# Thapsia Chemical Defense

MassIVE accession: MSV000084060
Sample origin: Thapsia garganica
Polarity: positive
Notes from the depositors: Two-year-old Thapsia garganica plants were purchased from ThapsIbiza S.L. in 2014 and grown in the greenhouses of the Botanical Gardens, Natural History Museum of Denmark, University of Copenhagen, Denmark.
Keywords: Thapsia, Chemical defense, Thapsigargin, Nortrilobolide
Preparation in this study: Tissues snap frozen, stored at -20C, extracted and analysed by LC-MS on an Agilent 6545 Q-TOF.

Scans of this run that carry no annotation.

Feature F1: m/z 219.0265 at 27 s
55.8266 / 397, 55.8113 / 1000

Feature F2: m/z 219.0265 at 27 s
90.5188 / 1000

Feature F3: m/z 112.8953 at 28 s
88.1324 / 1000

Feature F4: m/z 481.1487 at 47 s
481.1486 / 1000, 463.0654 / 24, 417.0994 / 57, 391.1093 / 10, 379.1185 / 25, 371.0020 / 19,
349.0326 / 41, 336.9861 / 12, 336.9536 / 59, 301.0198 / 39, 289.0746 / 53, 233.1551 / 34,
219.0609 / 74, 187.0381 / 56, 186.1203 / 65, 178.1290 / 73, 142.0859 / 58, 90.0530 / 26

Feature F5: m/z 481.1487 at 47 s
392.1283 / 127, 383.0666 / 192, 360.0557 / 144, 288.1743 / 69, 287.1964 / 55, 287.1450 / 787,
251.1749 / 109, 251.0971 / 1000, 224.9412 / 224, 175.1104 / 78, 158.9953 / 198, 158.1555 / 54,
158.0961 / 654, 146.1001 / 38, 146.0590 / 923, 118.0956 / 50, 118.0684 / 57, 118.0373 / 872

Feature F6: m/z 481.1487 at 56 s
481.1536 / 1000, 435.0251 / 217, 431.0932 / 84, 395.0767 / 46, 388.0440 / 158, 360.0298 / 151,
287.0784 / 46, 287.0565 / 186, 253.1159 / 268, 237.0050 / 68, 235.0076 / 110, 213.0545 / 178,
188.0621 / 139, 158.9954 / 40, 153.1022 / 173, 118.0865 / 146, 106.0923 / 35, 106.0714 / 334

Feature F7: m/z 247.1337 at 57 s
229.1221 / 673, 219.1373 / 238, 217.1202 / 179, 201.1261 / 683, 187.1117 / 169, 183.1171 / 1000,
173.1326 / 666, 173.0953 / 350, 168.0920 / 140, 162.0385 / 162, 159.1152 / 184, 157.1012 / 145,
156.0939 / 198, 145.1002 / 348, 143.0864 / 503, 139.0760 / 166, 55.0542 / 187, 43.0175 / 168

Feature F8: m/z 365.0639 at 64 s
337.1034 / 142, 266.9744 / 115, 242.1180 / 259, 235.0028 / 223, 224.1468 / 347, 222.0036 / 211,
203.0517 / 1000, 203.0299 / 211, 203.0068 / 192, 185.0422 / 707, 175.0562 / 120, 165.0365 / 322,
147.0456 / 284, 145.0289 / 270, 135.0406 / 98, 133.9787 / 210, 97.0644 / 172, 82.0759 / 127

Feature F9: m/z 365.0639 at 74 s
365.0653 / 1000, 347.0881 / 71, 324.0341 / 170, 315.0915 / 34, 306.0186 / 96, 276.0097 / 210,
272.9884 / 30, 258.0043 / 40, 253.0896 / 100, 221.9959 / 38, 217.9974 / 50, 209.0815 / 67,
203.0515 / 383, 197.9963 / 113, 185.1505 / 38, 185.0402 / 212, 169.9667 / 39, 91.0527 / 103

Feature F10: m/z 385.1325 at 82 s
367.1270 / 413, 357.1004 / 727, 349.1257 / 627, 323.1404 / 341, 249.1467 / 160, 247.0399 / 299,
205.1238 / 336, 183.0972 / 217, 177.0543 / 444, 167.0706 / 1000, 154.9637 / 236, 137.0576 / 466,
120.0791 / 533, 77.0041 / 739

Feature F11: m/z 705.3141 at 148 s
705.3132 / 1000, 687.2996 / 22, 687.2641 / 26, 674.2940 / 22, 673.2853 / 271, 655.2769 / 23,
642.2638 / 68, 641.3868 / 20, 641.2608 / 788, 623.2497 / 18, 586.7051 / 20, 554.2501 / 299,
553.2394 / 31, 552.2351 / 153, 504.2122 / 18, 448.2057 / 18, 361.2357 / 31, 361.1993 / 37

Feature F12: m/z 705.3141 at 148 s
705.3113 / 128, 688.2635 / 42, 673.2877 / 141, 642.2614 / 65, 641.2609 / 1000, 623.2499 / 79,
613.2332 / 27, 598.2566 / 31, 591.2236 / 98, 555.2552 / 30, 554.2498 / 489, 553.2417 / 198,
552.2341 / 158, 539.2274 / 33, 522.2197 / 34, 504.2135 / 141, 452.2523 / 31, 361.1983 / 48

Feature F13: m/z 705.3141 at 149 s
705.3113 / 1000, 674.2886 / 26, 673.2841 / 166, 673.2435 / 45, 641.2603 / 477, 627.2614 / 27,
623.3851 / 30, 623.2476 / 52, 554.2483 / 227, 553.2399 / 31, 552.2302 / 57, 543.3675 / 22,
518.1369 / 23, 506.1939 / 32, 397.1598 / 46, 361.1956 / 30, 289.2488 / 29, 149.0726 / 25

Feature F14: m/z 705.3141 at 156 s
705.3124 / 1000, 688.4902 / 12, 673.2849 / 50, 655.2749 / 10, 655.2260 / 6, 642.2599 / 13,
641.2595 / 155, 637.7270 / 9, 623.2501 / 8, 595.2499 / 8, 555.2494 / 33, 554.2486 / 257,
553.2429 / 25, 552.1694 / 9, 504.2071 / 31, 461.3296 / 7, 401.2087 / 7, 371.2040 / 6

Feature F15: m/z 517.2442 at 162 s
355.1511 / 108, 327.1567 / 132, 267.1357 / 62, 267.0995 / 96, 250.0910 / 38, 249.1679 / 31,
249.0885 / 1000, 239.1040 / 34, 179.0833 / 441, 157.1011 / 490, 142.0777 / 29, 111.0940 / 35,
111.0415 / 851, 111.0048 / 132, 83.0100 / 399

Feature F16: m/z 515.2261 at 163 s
515.2242 / 77, 415.1711 / 37, 355.1501 / 152, 327.1569 / 1000, 267.1337 / 80, 267.0988 / 204,
249.0884 / 551, 248.1266 / 42, 247.1225 / 34, 246.1199 / 48, 245.1194 / 51, 239.1318 / 41,
239.1036 / 133, 179.0829 / 354, 157.1008 / 171, 111.0411 / 511, 111.0039 / 31, 83.0096 / 117

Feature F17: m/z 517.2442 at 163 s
415.1720 / 23, 355.1511 / 99, 327.1567 / 118, 267.1350 / 58, 267.0992 / 98, 250.0921 / 31,
249.0883 / 1000, 239.1038 / 33, 179.0830 / 545, 157.1009 / 608, 142.0774 / 30, 111.0411 / 913,
111.0052 / 110, 83.0098 / 431

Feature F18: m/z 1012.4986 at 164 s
356.1545 / 46, 355.1515 / 83, 328.1600 / 198, 327.1563 / 467, 268.1021 / 66, 267.1354 / 89,
267.0992 / 128, 250.0924 / 307, 249.0885 / 791, 239.1038 / 53, 180.0865 / 196, 179.0830 / 671,
158.1043 / 81, 157.1011 / 253, 112.0448 / 65, 111.0412 / 1000, 111.0048 / 105, 83.0102 / 339

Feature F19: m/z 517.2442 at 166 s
355.1519 / 106, 327.1569 / 121, 267.1353 / 53, 267.0995 / 88, 250.0923 / 31, 249.0886 / 1000,
239.1051 / 40, 223.1086 / 24, 179.0833 / 504, 157.1011 / 555, 142.0777 / 30, 111.0413 / 888,
111.0051 / 98, 83.0102 / 389

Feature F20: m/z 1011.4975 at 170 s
1011.4911 / 195, 518.2427 / 52, 517.2409 / 1000, 355.1498 / 50, 327.1559 / 158, 179.0820 / 28

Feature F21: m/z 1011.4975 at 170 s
518.2428 / 35, 517.3491 / 23, 517.2397 / 1000, 415.1729 / 98, 355.1511 / 243, 328.1582 / 25,
327.2470 / 25, 327.1559 / 967, 267.1346 / 64, 267.0977 / 76, 249.0877 / 239, 179.0824 / 182,
111.0406 / 192, 83.0093 / 61

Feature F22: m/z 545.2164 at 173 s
545.2147 / 1000, 443.1526 / 54, 383.1251 / 143, 365.1157 / 48, 355.2004 / 31, 355.1298 / 937,
295.1092 / 283, 283.0724 / 201, 277.1443 / 31, 266.0670 / 67, 265.0621 / 406, 260.1355 / 58,
255.1002 / 52, 218.1261 / 39, 217.1219 / 47, 195.0786 / 134, 157.1015 / 114, 139.0134 / 45

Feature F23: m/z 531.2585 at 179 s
531.2575 / 130, 429.1886 / 60, 369.1673 / 129, 342.1764 / 46, 341.1728 / 1000, 281.1518 / 120,
267.1000 / 164, 249.0890 / 409, 239.1042 / 34, 179.0830 / 244, 157.1012 / 69, 125.0575 / 456,
111.0042 / 32, 83.0103 / 85

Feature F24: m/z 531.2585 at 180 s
369.1673 / 76, 341.1727 / 126, 281.1508 / 41, 267.0993 / 87, 250.0915 / 23, 249.1669 / 21,
249.0891 / 682, 179.0832 / 292, 157.1013 / 391, 125.0572 / 1000, 111.0047 / 75, 83.0099 / 221

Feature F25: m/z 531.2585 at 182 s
429.1877 / 22, 369.1675 / 90, 341.1725 / 172, 281.1517 / 52, 267.0980 / 100, 250.0915 / 28,
249.0885 / 956, 239.1033 / 43, 179.0832 / 345, 157.1010 / 408, 142.0777 / 22, 125.0571 / 1000,
111.0046 / 96, 83.0100 / 260

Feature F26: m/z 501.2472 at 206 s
229.1218 / 49, 201.1258 / 102, 183.1167 / 1000, 173.1336 / 35, 173.0961 / 76, 168.0938 / 303,
159.1151 / 81, 159.0783 / 44, 157.1019 / 45, 156.0933 / 219, 155.0855 / 113, 153.0697 / 41,
143.0847 / 47, 142.0782 / 81, 135.0798 / 35, 111.0418 / 51, 95.0490 / 34, 43.0169 / 38

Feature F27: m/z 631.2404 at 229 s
509.2187 / 191, 499.2331 / 182, 497.2158 / 207, 482.2090 / 205, 471.2391 / 1000, 469.2249 / 171,
456.2159 / 195, 454.2137 / 207, 453.2267 / 164, 444.2390 / 228, 439.2090 / 154, 430.2117 / 166,
427.2478 / 146, 412.2239 / 159, 404.2321 / 160, 362.1513 / 147, 267.1465 / 186, 265.1323 / 181

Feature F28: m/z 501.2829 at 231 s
501.2822 / 528, 358.1728 / 29, 357.2633 / 28, 357.1671 / 1000, 269.1142 / 176, 251.1842 / 23,
251.1043 / 822

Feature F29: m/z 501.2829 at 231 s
358.1703 / 59, 357.1663 / 420, 269.1150 / 533, 252.1059 / 108, 251.1817 / 26, 251.1041 / 1000,
247.1643 / 25, 247.1325 / 29, 213.0922 / 23, 207.1129 / 46, 183.1175 / 25, 167.0706 / 22,
165.1261 / 23, 95.0841 / 23

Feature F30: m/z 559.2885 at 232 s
559.2870 / 156, 415.1715 / 60, 356.1539 / 27, 355.1507 / 156, 327.2227 / 34, 327.1565 / 1000,
283.0471 / 23, 267.1346 / 106, 267.0981 / 126, 249.0883 / 435, 239.1034 / 38, 179.0831 / 310,
157.1005 / 71, 111.0407 / 299, 111.0038 / 29, 83.0101 / 74

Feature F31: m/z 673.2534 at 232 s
673.2532 / 369, 641.2579 / 45, 641.2230 / 55, 508.2068 / 97, 477.1850 / 51, 476.2899 / 22,
476.1814 / 1000, 444.1554 / 111, 418.1755 / 114, 416.1574 / 24, 166.0498 / 32

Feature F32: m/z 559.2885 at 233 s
343.0146 / 33, 284.0466 / 33, 282.0479 / 45, 281.0497 / 80, 268.9944 / 66, 267.9995 / 44,
208.0328 / 45, 207.0315 / 36, 158.1018 / 59, 157.1480 / 36, 157.1005 / 1000, 142.0777 / 221,
111.0412 / 205, 111.0035 / 70, 109.0654 / 43, 83.0102 / 93, 73.0464 / 33, 43.0164 / 44

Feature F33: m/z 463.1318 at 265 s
355.0700 / 241, 341.0177 / 51, 297.0816 / 37, 282.0518 / 36, 281.0512 / 1000, 266.9992 / 131,
224.0645 / 22, 223.0635 / 696, 207.0322 / 295, 149.0448 / 152, 73.0468 / 146

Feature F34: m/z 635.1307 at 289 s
635.1306 / 1000, 619.0972 / 75, 617.1133 / 92, 576.2358 / 141, 575.2282 / 420, 557.2146 / 97,
548.2014 / 88, 544.1981 / 69, 516.2102 / 134, 515.2068 / 200, 505.2261 / 73, 501.1894 / 95,
489.1905 / 193, 461.2365 / 73, 460.2219 / 93, 434.2406 / 66, 270.0006 / 76, 137.0600 / 65

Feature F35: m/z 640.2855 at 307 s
608.2578 / 36, 567.2498 / 42, 566.2477 / 1000, 565.2438 / 92, 548.2369 / 48, 538.2524 / 34,
522.2567 / 104, 522.2223 / 43, 504.2481 / 119, 481.2541 / 72, 480.2492 / 46, 478.2306 / 85,
477.2262 / 31, 476.2165 / 35, 466.2316 / 175, 465.2279 / 31, 421.2339 / 86, 420.2309 / 34

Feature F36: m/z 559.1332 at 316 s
559.1315 / 1000, 416.2729 / 49, 360.0638 / 44, 342.0403 / 45, 327.9625 / 47, 285.0445 / 47,
283.0476 / 54, 282.0530 / 43, 271.9915 / 55, 270.9998 / 54, 268.9960 / 63, 225.0585 / 56,
212.0356 / 42, 211.0300 / 65, 150.0661 / 46, 74.0462 / 159, 73.0469 / 216, 58.0738 / 47

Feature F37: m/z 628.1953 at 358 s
445.1207 / 120, 430.0915 / 22, 429.0901 / 185, 372.1036 / 43, 371.1986 / 21, 371.1028 / 646,
356.0721 / 70, 355.1640 / 36, 355.0716 / 1000, 341.0196 / 126, 297.0831 / 109, 281.0520 / 157,
266.9993 / 56, 223.0641 / 327, 207.0321 / 21, 149.0447 / 48, 73.0465 / 58

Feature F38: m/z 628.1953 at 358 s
356.0722 / 24, 355.0712 / 297, 342.0195 / 28, 341.0187 / 275, 324.9872 / 44, 282.0526 / 45,
281.0522 / 612, 268.0004 / 38, 267.0003 / 788, 265.0215 / 36, 223.0641 / 279, 221.0844 / 25,
207.0328 / 402, 149.0455 / 66, 147.0658 / 114, 74.0466 / 24, 73.0888 / 38, 73.0468 / 1000

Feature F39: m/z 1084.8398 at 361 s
586.4546 / 58, 585.4521 / 1000, 567.4405 / 137, 493.4032 / 52, 489.3540 / 24, 338.3422 / 250,
337.2736 / 80, 335.2572 / 195, 333.2427 / 55, 309.2412 / 95, 307.2264 / 203, 261.2227 / 50,
233.1898 / 95, 231.1744 / 80, 215.1803 / 60, 161.1326 / 21, 147.1143 / 22, 95.0847 / 26

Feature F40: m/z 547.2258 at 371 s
383.1007 / 91, 381.1786 / 147, 355.0696 / 970, 309.0826 / 127, 308.1576 / 177, 307.1584 / 916,
281.0527 / 458, 267.0344 / 242, 266.9998 / 175, 253.0196 / 219, 233.1389 / 288, 223.0637 / 1000,
207.0329 / 100, 193.0163 / 295, 179.0000 / 208, 177.0754 / 103, 121.0133 / 116, 73.0472 / 238

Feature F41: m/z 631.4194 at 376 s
631.4183 / 425, 325.2385 / 116, 307.2759 / 25, 307.1885 / 1000, 269.2094 / 27, 109.1016 / 23

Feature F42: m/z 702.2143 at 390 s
651.1428 / 51, 503.1062 / 70, 445.1203 / 504, 429.0894 / 765, 373.0918 / 87, 372.1037 / 95,
371.1021 / 1000, 355.1487 / 52, 355.0688 / 877, 341.0180 / 100, 297.0848 / 181, 281.0514 / 273,
266.9958 / 51, 224.1595 / 49, 223.0632 / 255, 221.0836 / 66, 207.0309 / 72, 167.0526 / 83

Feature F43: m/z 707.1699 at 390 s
707.1678 / 1000, 702.6983 / 10, 638.2631 / 25, 491.2041 / 20, 374.3037 / 11, 341.0190 / 46,
281.0456 / 42, 269.0845 / 7, 268.9976 / 174, 59.0883 / 8, 59.0584 / 112, 55.9335 / 27

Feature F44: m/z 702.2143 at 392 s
573.4899 / 37, 503.1087 / 43, 446.1248 / 70, 445.1207 / 452, 429.0883 / 823, 372.1043 / 69,
371.7212 / 26, 371.1021 / 1000, 356.0682 / 45, 355.8072 / 36, 355.0704 / 888, 341.0168 / 128,
297.0833 / 253, 281.0520 / 258, 266.9973 / 36, 223.0643 / 313, 207.0329 / 71, 73.0458 / 78

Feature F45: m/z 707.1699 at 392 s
707.1691 / 1000, 703.3195 / 52, 702.9069 / 6, 702.8061 / 30, 620.5641 / 49, 572.7939 / 21,
463.9677 / 30, 412.1264 / 26, 371.9822 / 22, 359.0771 / 61, 355.0724 / 51, 311.2569 / 24,
268.9997 / 26, 73.0583 / 30, 73.0467 / 102, 71.0853 / 172

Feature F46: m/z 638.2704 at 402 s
603.4608 / 65, 455.1957 / 526, 415.0406 / 104, 371.8283 / 89, 371.3932 / 69, 371.1084 / 315,
355.8861 / 75, 355.0697 / 1000, 349.2342 / 81, 307.1611 / 251, 297.0828 / 246, 291.9057 / 58,
291.8220 / 68, 281.0501 / 219, 267.0320 / 152, 253.1443 / 113, 223.0642 / 919, 83.0852 / 273

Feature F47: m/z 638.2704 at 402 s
414.3823 / 60, 400.0751 / 69, 355.0670 / 510, 341.0105 / 93, 281.0488 / 243, 267.0366 / 603,
266.9987 / 952, 253.0216 / 328, 251.0937 / 179, 223.0609 / 353, 207.0343 / 207, 193.0168 / 925,
179.0005 / 485, 147.0318 / 90, 115.0923 / 417, 73.0894 / 63, 73.0470 / 1000, 69.0700 / 432

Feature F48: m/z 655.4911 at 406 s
655.4890 / 1000, 597.3926 / 164, 533.0911 / 52, 497.2968 / 23, 482.1413 / 16, 421.2417 / 137,
335.3548 / 15, 335.2616 / 321, 319.6750 / 29, 319.3815 / 104, 319.2267 / 30, 301.2144 / 445,
102.1047 / 17, 102.0940 / 11, 102.0540 / 294

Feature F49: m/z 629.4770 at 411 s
629.4811 / 1000, 611.4614 / 296, 611.3906 / 48, 523.6136 / 19, 386.4511 / 75, 373.2369 / 101,
299.2670 / 16, 299.2180 / 165, 269.2229 / 125, 234.2007 / 24, 234.1793 / 36, 234.1399 / 393,
93.1112 / 11, 93.0681 / 250

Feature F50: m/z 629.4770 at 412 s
629.4838 / 1000, 537.2297 / 85, 483.2714 / 23, 483.2161 / 242, 375.2483 / 81, 374.3784 / 50,
374.1780 / 53, 373.3055 / 20, 373.2301 / 302, 355.2200 / 79, 317.2039 / 136, 314.2760 / 50,
314.1803 / 29, 299.2490 / 18, 299.1950 / 270, 197.1308 / 120, 71.0872 / 51, 57.0689 / 208

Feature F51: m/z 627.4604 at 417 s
627.4589 / 1000, 583.3871 / 88, 492.2524 / 150, 402.4399 / 23, 387.2169 / 102, 373.2362 / 483,
371.2180 / 186, 317.2912 / 19, 317.2366 / 36, 317.2071 / 221, 317.1620 / 94, 315.3614 / 20,
315.1926 / 97, 257.2461 / 31, 159.0806 / 131, 55.0542 / 248

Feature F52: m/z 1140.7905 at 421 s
1140.7906 / 1000, 1133.2393 / 105, 799.1974 / 34, 492.7065 / 33, 483.2334 / 33, 457.1153 / 32,
261.2463 / 38, 102.1225 / 28, 102.0906 / 439, 60.0872 / 32, 60.0440 / 605

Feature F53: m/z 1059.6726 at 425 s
1059.6761 / 1000, 1056.4071 / 22, 900.3627 / 19, 554.6221 / 45, 545.4167 / 22, 545.3773 / 104,
326.0842 / 52, 307.2209 / 37, 59.0381 / 22

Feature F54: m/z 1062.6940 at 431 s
1062.6962 / 1000, 1044.6874 / 444, 1028.6659 / 125, 1016.6531 / 349, 976.6191 / 518, 974.6301 / 185,
973.6332 / 133, 952.6144 / 115, 936.5841 / 193, 935.6158 / 179, 935.5700 / 264, 912.5896 / 110,
812.5032 / 122, 784.4581 / 140, 685.3762 / 181, 646.4062 / 127, 607.4360 / 146, 415.0309 / 212

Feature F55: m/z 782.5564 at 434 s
782.5630 / 47, 307.3009 / 100, 102.0908 / 186, 60.0842 / 41, 60.0665 / 45, 60.0438 / 1000

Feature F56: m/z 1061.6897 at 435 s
1061.6931 / 1000, 1043.6831 / 595, 1015.6445 / 462, 991.6509 / 308, 975.6213 / 424, 974.6471 / 603,
973.6382 / 405, 935.5900 / 384, 934.6143 / 324, 923.5836 / 523, 894.5941 / 375, 893.5789 / 174,
879.5726 / 294, 865.5360 / 329, 809.4806 / 189, 779.5190 / 278, 725.4579 / 194, 725.4294 / 254

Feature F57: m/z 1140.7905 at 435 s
1140.7924 / 1000, 1133.7305 / 27, 554.2752 / 21, 405.2611 / 34, 259.3253 / 17, 102.1423 / 9,
102.0923 / 387, 60.0841 / 11, 60.0446 / 312

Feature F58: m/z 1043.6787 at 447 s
1043.6798 / 1000, 1040.5717 / 11, 1037.5366 / 15, 1037.3770 / 18, 997.5983 / 36, 925.1261 / 18,
793.4835 / 61, 765.4595 / 31, 753.4783 / 14, 751.4767 / 41, 616.2422 / 21, 516.1301 / 24,
515.2590 / 12, 454.1360 / 18, 427.2472 / 12, 189.1345 / 20, 135.1154 / 35, 60.0439 / 134

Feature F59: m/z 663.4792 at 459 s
654.9597 / 90, 563.3943 / 361, 519.3931 / 92, 518.3942 / 371, 517.3877 / 140, 508.8079 / 103,
508.3639 / 132, 507.4488 / 72, 507.3642 / 1000, 507.2790 / 166, 463.3428 / 377, 351.2145 / 127,
307.3166 / 130, 306.2538 / 116, 305.2021 / 83, 224.1239 / 88, 198.0469 / 144, 138.0281 / 114

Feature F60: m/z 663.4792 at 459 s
520.6199 / 62, 508.3655 / 404, 507.5594 / 114, 507.4972 / 75, 463.3420 / 111, 421.9988 / 85,
421.4489 / 40, 407.2788 / 638, 385.1635 / 216, 281.1376 / 57, 211.1263 / 40, 211.0573 / 1000,
195.0986 / 54

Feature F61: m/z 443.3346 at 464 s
443.3378 / 1000, 441.2087 / 30, 261.2149 / 29, 261.1298 / 665, 234.8701 / 66, 178.1641 / 57

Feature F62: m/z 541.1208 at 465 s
541.1207 / 1000, 538.3190 / 20, 537.8325 / 12, 506.2288 / 6, 327.2006 / 33, 284.0543 / 6,
187.2339 / 6, 186.2290 / 49, 134.0876 / 55, 89.0586 / 100

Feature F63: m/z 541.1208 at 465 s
458.5418 / 59, 458.4743 / 506, 269.8332 / 44, 180.2038 / 35, 129.8692 / 78, 90.0622 / 129,
45.0643 / 32, 45.0325 / 1000, 44.0477 / 299

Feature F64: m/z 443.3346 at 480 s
443.3377 / 1000, 235.7374 / 107

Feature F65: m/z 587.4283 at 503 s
587.4268 / 156, 536.2616 / 82, 489.9116 / 93, 347.1003 / 192, 331.2602 / 31, 331.1866 / 611,
309.2382 / 54, 309.2060 / 362, 275.2414 / 31, 275.1621 / 1000, 274.3255 / 153, 239.0529 / 32,
239.0136 / 229, 187.2212 / 156, 93.0682 / 97, 64.0148 / 104, 43.9415 / 47, 43.0525 / 218

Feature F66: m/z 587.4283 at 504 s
587.4260 / 1000, 551.0539 / 98, 499.3560 / 64, 499.3170 / 637, 477.2449 / 345, 417.7856 / 44,
335.2534 / 213, 331.1850 / 707, 331.0671 / 607, 316.3375 / 169, 314.2671 / 323, 313.7798 / 408,
311.3249 / 109, 275.1664 / 858, 175.1471 / 743, 110.9195 / 283, 78.8992 / 222

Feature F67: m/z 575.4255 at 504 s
575.4244 / 1000, 572.9504 / 14, 572.7435 / 6, 572.5689 / 5, 572.4462 / 11, 571.9418 / 18,
489.0096 / 28, 467.0671 / 11, 396.9135 / 16, 348.0292 / 24, 347.3054 / 6, 347.2206 / 168,
325.2383 / 97, 315.6979 / 17

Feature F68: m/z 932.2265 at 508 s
932.2202 / 1000, 927.3226 / 7, 925.9338 / 6, 925.3946 / 7, 900.6329 / 23, 898.1614 / 10,
655.3011 / 16, 653.7728 / 12, 573.4865 / 32, 567.2577 / 26, 335.2591 / 13

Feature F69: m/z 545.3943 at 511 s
545.4019 / 1000, 542.4235 / 14, 542.0638 / 8, 363.1966 / 15, 363.1456 / 111, 311.2609 / 58,
291.1552 / 66, 235.2125 / 5, 235.1313 / 139, 154.1010 / 27, 143.0288 / 9, 143.0015 / 68,
105.1226 / 6, 105.0689 / 138, 55.0531 / 139, 54.9770 / 6

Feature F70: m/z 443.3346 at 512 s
443.3369 / 1000, 261.1292 / 145, 217.9689 / 163, 58.9725 / 34

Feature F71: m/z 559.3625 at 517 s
513.7975 / 109, 510.4877 / 55, 366.1930 / 80, 363.1642 / 210, 347.3112 / 66, 325.2410 / 161,
235.1315 / 282, 199.2072 / 387, 163.1490 / 463, 155.1063 / 164, 135.1168 / 359, 123.1609 / 43,
123.1143 / 1000

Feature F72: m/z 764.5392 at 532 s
764.5387 / 344, 491.3694 / 24, 102.1292 / 60, 102.0911 / 1000, 101.0692 / 75, 60.0443 / 309

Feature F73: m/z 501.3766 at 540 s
501.3740 / 1000, 306.1930 / 49

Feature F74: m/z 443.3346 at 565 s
443.5130 / 10, 443.4106 / 53, 443.3331 / 1000, 443.2973 / 241
